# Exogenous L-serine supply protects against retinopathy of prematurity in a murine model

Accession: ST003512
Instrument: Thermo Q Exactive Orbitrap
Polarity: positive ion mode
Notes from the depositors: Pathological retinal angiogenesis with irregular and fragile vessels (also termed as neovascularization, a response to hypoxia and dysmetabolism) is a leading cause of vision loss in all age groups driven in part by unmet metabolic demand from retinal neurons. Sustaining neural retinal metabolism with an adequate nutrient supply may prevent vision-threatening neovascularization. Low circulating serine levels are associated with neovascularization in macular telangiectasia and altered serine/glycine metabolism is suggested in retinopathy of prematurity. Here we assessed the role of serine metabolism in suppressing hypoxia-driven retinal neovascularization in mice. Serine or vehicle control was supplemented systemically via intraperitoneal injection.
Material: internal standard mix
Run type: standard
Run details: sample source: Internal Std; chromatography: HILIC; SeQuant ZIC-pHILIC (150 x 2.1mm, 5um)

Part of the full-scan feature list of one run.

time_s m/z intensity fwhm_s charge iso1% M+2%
736 89.055 8.1e3 14 - - -
736 304.123 7.8e3 13 - - -
736 384.114 7.7e3 24 - - -
736 200.127 6.4e3 25 - - -
737 145.014 2.5e4 11 - - -
737 262.906 1.4e4 35 - - -
737 217.949 1.1e4 36 - - -
737 219.004 8.1e3 9 - - -
737 313.028 6.9e3 9 - - -
737 244.092 6.5e3 17 - - -
737 150.054 6.4e3 11 - - -
737 161.096 6.3e3 8 - - -
738 81.070 8.3e3 545 - - -
738 199.985 8.0e3 105 - - -
738 103.087 6.1e3 44 - - -
740 132.095 3.4e4 103 - - -
740 195.967 7.6e3 32 - - -
740 388.341 6.6e3 11 - - -
740 118.050 6.2e3 29 - - -
742 300.890 3.9e4 32 - - -
742 218.983 3.5e4 36 - - -
742 129.066 3.4e4 10 - - -
742 356.886 2.2e4 29 - - -
742 318.966 1.7e4 35 - - -
742 324.927 1.2e4 29 - - -
742 316.864 1.2e4 30 - - -
742 134.044 8.4e3 31 - - -
742 159.076 7.6e3 49 - - -
742 240.924 7.0e3 24 - - -
742 433.330 6.9e3 46 - - -
742 356.951 6.9e3 24 - - -
742 176.091 6.8e3 76 - - -
743 105.953 5.6e4 19 - - -
743 144.950 3.7e4 26 - - -
743 240.989 3.6e4 35 - - -
743 278.974 3.4e4 49 - - -
743 146.947 1.7e4 28 - - -
743 326.842 6.6e3 10 - - -
744 222.979 3.4e4 45 - - -
744 362.911 8.8e3 36 - - -
744 420.896 8.6e3 18 - - -
744 74.085 7.4e3 180 - - -
744 418.906 6.3e3 18 - - -
744 166.049 6.0e3 9 - - -
744 88.458 6.0e3 43 - - -
746 293.097 7.8e3 12 - - -
746 201.997 6.1e3 38 - - -
747 440.823 1.3e4 29 - - -
747 88.060 8.9e3 7 - - -
747 400.896 8.2e3 41 - - -
747 269.023 7.0e3 18 - - -
747 113.035 6.9e3 80 - - -
747 396.831 6.7e3 26 - - -
747 192.032 6.3e3 31 - - -
748 316.893 4.4e4 22 1 16 -
748 327.079 1.6e4 10 - - -
748 373.910 6.9e3 21 - - -
748 303.010 6.2e3 14 - - -
748 221.850 6.1e3 88 - - -
748 309.015 6.1e3 17 - - -
750 102.071 4.8e4 28 - - -
750 278.909 4.6e4 28 - - -
750 95.061 2.8e4 31 - - -
750 305.097 2.7e4 10 - - -
750 93.045 2.7e4 29 - - -
750 380.857 2.6e4 25 - - -
750 336.893 1.8e4 16 - - -
750 484.115 1.6e4 12 - - -
750 396.860 1.4e4 17 - - -
750 350.154 1.3e4 8 - - -
750 120.095 1.1e4 27 - - -
750 255.937 8.7e3 51 - - -
750 332.884 6.3e3 11 - - -
750 142.086 6.2e3 47 - - -
750 288.118 6.2e3 7 - - -
751 117.076 4.6e4 25 - - -
751 280.963 3.9e4 19 - - -
751 340.930 2.9e4 21 - - -
751 156.041 1.4e4 22 - - -
751 275.933 1.4e4 30 - - -
751 380.922 1.3e4 29 - - -
751 169.133 7.7e3 136 - - -
751 296.044 7.4e3 46 - - -
751 110.050 7.1e3 23 - - -
751 105.070 6.1e3 15 - - -
752 100.056 6.0e4 23 - - -
752 157.073 1.1e4 26 - - -
752 88.060 1.1e4 5 - - -
752 358.875 1.1e4 22 - - -
752 178.958 1.0e4 25 - - -
752 187.143 6.8e3 34 - - -
752 136.087 6.2e3 21 - - -
754 87.053 1.3e4 25 - - -
754 177.957 9.3e3 39 - - -
754 418.841 8.9e3 25 - - -
754 394.870 8.2e3 24 - - -
754 230.139 8.0e3 8 - - -
754 335.900 6.6e3 30 - - -
754 69.892 6.2e3 21 - - -
754 138.066 6.1e3 37 - - -
754 115.087 6.0e3 33 - - -
755 164.090 4.8e4 26 - - -
755 145.013 3.2e4 12 - - -
755 386.046 1.1e4 15 - - -
755 338.875 1.0e4 30 - - -
755 416.372 8.0e3 72 - - -
755 142.050 6.2e3 83 - - -
755 108.056 6.1e3 26 - - -
757 152.056 5.3e4 23 - - -
757 165.127 3.6e4 18 - - -
757 156.112 1.2e4 16 - - -
757 187.069 1.1e4 38 - - -
757 111.117 7.6e3 49 - - -
758 88.040 1.5e4 15 - - -
758 120.966 1.2e4 37 - - -
759 259.122 6.7e3 72 - - -
761 109.054 3.2e4 14 - - -
761 117.082 1.7e4 27 - - -
761 146.117 7.5e3 18 - - -
762 165.125 3.9e4 12 - - -
762 165.049 3.0e4 16 - - -
762 88.060 1.2e4 14 - - -
762 202.191 6.9e3 27 - - -
762 88.458 6.2e3 20 - - -
763 278.124 2.3e4 8 - - -
763 163.061 8.2e3 12 - - -
763 124.112 6.1e3 30 - - -
765 300.956 1.3e4 20 - - -
765 132.039 9.3e3 6 - - -
765 283.018 6.7e3 20 - - -
766 384.114 7.0e3 55 - - -
766 161.096 6.9e3 42 - - -
766 177.127 6.1e3 12 - - -
766 100.051 6.1e3 12 - - -
768 105.953 4.9e4 31 - - -
768 144.950 3.5e4 14 - - -
768 154.100 2.2e4 11 - - -
768 138.055 9.8e3 24 - - -
768 74.085 8.7e3 136 - - -
768 84.670 7.2e3 48 - - -
768 78.357 7.1e3 180 - - -
768 195.087 6.9e3 52 - - -
768 168.029 6.0e3 8 - - -
769 133.028 3.5e4 12 - - -
769 116.011 1.1e4 13 - - -
769 204.086 7.5e3 40 - - -
770 260.964 4.2e4 17 - - -
770 248.021 3.5e4 12 - - -
770 118.061 2.6e4 9 - - -
770 218.974 2.3e4 19 - - -
770 269.023 1.6e4 16 - - -
770 244.190 8.2e3 55 - - -
770 238.037 6.4e3 7 - - -
772 127.098 4.6e4 52 - - -
772 252.976 2.0e4 12 - - -
772 271.026 1.1e4 15 - - -
772 332.915 8.1e3 20 - - -
772 300.881 7.5e3 13 - - -
772 382.836 7.4e3 12 - - -
772 159.047 6.8e3 135 - - -
772 347.144 6.6e3 62 - - -
772 259.122 6.5e3 13 - - -
773 137.983 3.6e4 15 - - -
773 154.056 2.6e4 9 - - -
773 136.102 2.1e4 50 - - -
773 193.987 2.0e4 16 - - -
773 257.931 1.2e4 13 - - -
773 251.040 8.2e3 8 - - -
773 94.065 6.6e3 53 - - -
773 75.056 6.6e3 140 - - -
773 420.317 6.4e3 91 - - -
774 236.927 3.9e4 17 - - -
774 144.951 2.8e4 9 - - -
774 158.912 2.1e4 20 - - -
774 177.960 1.7e4 22 - - -
774 220.915 1.5e4 13 - - -
774 338.941 1.3e4 13 - - -
774 146.948 1.3e4 7 - - -
774 297.896 9.1e3 13 - - -
774 367.970 6.6e3 8 - - -
776 145.014 3.1e4 18 - - -
776 278.861 2.0e4 16 - - -
776 292.941 1.5e4 13 - - -
776 260.000 9.2e3 13 - - -
776 366.908 8.7e3 11 - - -
776 349.891 8.2e3 12 - - -
776 340.080 7.9e3 7 - - -
776 433.330 7.5e3 20 - - -
776 276.107 7.3e3 51 - - -
776 299.257 7.1e3 31 - - -
776 171.087 7.1e3 18 - - -
776 224.987 7.0e3 70 - - -
776 152.106 6.5e3 46 - - -
776 236.889 6.3e3 13 - - -
776 399.346 6.3e3 19 - - -
776 296.045 6.2e3 12 - - -
777 318.892 1.3e4 19 - - -
777 508.002 1.1e4 18 - - -
777 303.118 8.2e3 103 - - -
777 235.168 6.3e3 33 - - -
